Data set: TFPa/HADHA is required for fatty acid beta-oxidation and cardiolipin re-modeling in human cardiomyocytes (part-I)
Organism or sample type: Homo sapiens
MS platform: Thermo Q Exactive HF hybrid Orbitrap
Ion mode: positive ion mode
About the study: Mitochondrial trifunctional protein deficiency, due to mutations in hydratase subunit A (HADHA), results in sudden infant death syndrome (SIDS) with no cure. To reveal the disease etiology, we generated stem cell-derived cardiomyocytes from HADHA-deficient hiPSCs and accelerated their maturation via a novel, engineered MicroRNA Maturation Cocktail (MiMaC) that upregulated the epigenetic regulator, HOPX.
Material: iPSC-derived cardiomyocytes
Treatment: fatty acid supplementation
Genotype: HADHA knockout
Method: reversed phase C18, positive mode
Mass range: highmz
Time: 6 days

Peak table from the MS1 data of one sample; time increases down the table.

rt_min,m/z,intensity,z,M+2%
4.48,1544.069,7.3e4,1,55
4.48,1518.043,7.1e4,1,-
4.48,1712.069,6.6e4,1,-
4.48,1540.018,6.6e4,1,-
4.48,1657.032,5.4e4,1,-
4.48,1494.051,5.4e4,-,-
4.48,1674.011,5.2e4,1,82
4.48,1207.328,5.2e4,-,-
4.48,1606.098,5.2e4,-,-
4.48,1705.029,5.0e4,-,-
4.48,1572.595,5.0e4,1,-
4.48,1706.165,4.6e4,-,-
4.48,1775.972,4.5e4,-,-
4.48,1291.257,4.2e4,-,-
4.48,1756.997,4.1e4,1,-
4.48,1261.275,4.1e4,-,-
4.48,1251.279,4.1e4,-,-
4.48,1721.010,4.0e4,-,-
4.48,1684.032,4.0e4,-,-
4.48,1974.849,4.0e4,-,-
4.48,1683.053,4.0e4,-,-
4.48,1723.005,3.9e4,1,-
4.48,1591.573,3.8e4,1,69
4.48,1698.025,3.8e4,-,-
4.48,1992.836,3.8e4,-,-
4.48,1229.280,3.8e4,1,83
4.48,1697.044,3.8e4,-,-
4.48,1680.149,3.7e4,1,-
4.49,1566.045,7.4e4,1,-
4.49,1632.043,5.5e4,-,-
4.49,1572.027,5.0e4,-,-
4.49,1589.022,4.7e4,-,-
4.49,1747.986,4.7e4,-,-
4.49,1265.789,4.6e4,-,-
4.49,1652.027,4.6e4,-,-
4.49,1630.027,4.3e4,-,-
4.49,1516.027,4.3e4,1,-
4.49,1626.559,3.9e4,-,-
4.49,1679.520,3.9e4,-,-
4.49,1978.843,3.7e4,1,79
4.49,1241.286,3.7e4,-,-
4.49,1636.009,3.7e4,1,-
4.49,1280.257,3.7e4,-,-
4.50,1549.044,1.7e5,1,87
4.50,1599.063,1.7e5,1,-
4.50,1578.084,1.6e5,-,-
4.50,1573.045,1.2e5,1,-
4.50,1525.040,7.1e4,1,-
4.50,1658.025,6.5e4,-,-
4.50,1571.028,5.9e4,-,-
4.50,1685.046,5.8e4,-,-
4.50,1631.023,5.5e4,-,-
4.50,1593.057,5.4e4,-,-
4.50,1741.978,4.6e4,-,-
4.50,1495.055,4.5e4,-,-
4.50,1654.016,3.8e4,1,-
4.50,1503.059,4.5e4,-,-
4.50,1548.028,4.8e4,-,-
4.50,1505.080,6.3e4,1,-
4.50,1633.046,4.7e4,-,-
4.51,1527.062,1.6e5,1,73
4.52,1564.011,4.5e4,1,-
4.52,1542.025,5.2e4,-,-
4.52,1803.213,3.6e4,-,-
4.54,1575.058,2.1e5,1,-
4.54,1651.084,5.6e4,1,69
4.54,1680.056,4.8e4,1,-
4.54,1301.772,3.8e4,1,-
4.54,1610.120,1.9e5,-,-
4.54,1561.108,1.5e5,-,-
4.54,1828.228,8.6e4,1,54
4.54,1629.105,6.2e4,-,-
4.54,1666.080,5.7e4,-,-
4.54,1716.099,4.7e4,-,-
4.54,1703.036,4.0e4,-,-
4.54,1660.062,4.0e4,-,-
4.54,1689.074,4.0e4,-,-
4.55,1611.124,2.1e5,-,-
4.55,1669.114,8.6e4,1,69
4.55,1206.739,7.0e4,-,-
4.55,1672.089,5.8e4,1,81
4.55,1677.086,5.4e4,1,74
4.55,1586.614,5.2e4,1,-
4.55,1642.080,5.0e4,-,-
4.55,1630.100,4.9e4,1,-
4.55,1253.292,4.6e4,-,-
4.55,1287.797,3.7e4,2,-
4.56,1691.117,2.2e5,1,53
4.56,1225.715,2.0e5,1,24
4.56,1568.146,1.8e5,1,-
4.56,1713.101,1.4e5,1,80
4.56,1644.078,1.1e5,1,97
4.56,1231.788,8.4e4,-,-
4.56,1650.085,7.8e4,1,-
4.56,1649.088,6.9e4,1,-
4.56,1575.622,6.5e4,1,-
4.56,1705.054,6.5e4,-,-
4.56,1682.063,6.0e4,1,-
4.56,1254.297,5.9e4,2,-
4.56,1593.083,5.9e4,-,-
